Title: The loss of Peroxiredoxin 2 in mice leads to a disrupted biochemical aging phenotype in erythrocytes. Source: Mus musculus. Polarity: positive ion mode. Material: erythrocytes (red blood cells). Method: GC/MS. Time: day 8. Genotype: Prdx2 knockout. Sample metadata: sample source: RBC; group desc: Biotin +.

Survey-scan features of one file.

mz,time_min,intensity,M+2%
192.0,15.11,1.1e5,-
194.2,15.11,6.2e4,-
145.6,15.11,8.0e4,-
197.1,15.11,6.8e4,-
121.1,15.11,6.8e4,-
96.7,15.12,6.3e4,-
205.2,15.12,1.4e5,-
117.0,15.12,1.1e5,-
328.1,15.13,7.0e4,-
253.1,15.13,6.5e4,-
149.1,15.13,1.1e5,-
266.4,15.13,6.3e4,-
340.5,15.14,1.2e5,-
356.2,15.14,7.1e4,-
251.1,15.14,8.3e4,-
326.1,15.15,7.5e4,-
430.1,15.16,8.9e4,-
210.1,15.16,7.8e4,-
203.3,15.16,6.8e4,-
323.1,15.16,6.0e4,-
328.0,15.16,5.9e4,-
194.3,15.16,7.5e4,-
87.1,15.16,6.5e4,-
431.2,15.16,8.3e4,-
267.9,15.16,7.2e4,-
55.1,15.17,1.1e5,-
177.0,15.17,8.0e4,-
78.1,15.17,6.0e4,-
95.6,15.17,9.3e4,-
355.8,15.17,6.7e4,-
71.8,15.18,8.0e4,-
340.3,15.18,7.8e4,-
428.5,15.18,7.1e4,-
103.0,15.18,7.0e4,-
194.0,15.18,6.8e4,-
129.2,15.18,6.3e4,-
324.7,15.19,1.2e5,-
415.1,15.19,8.9e4,-
96.5,15.19,8.7e4,-
117.1,15.19,1.0e5,-
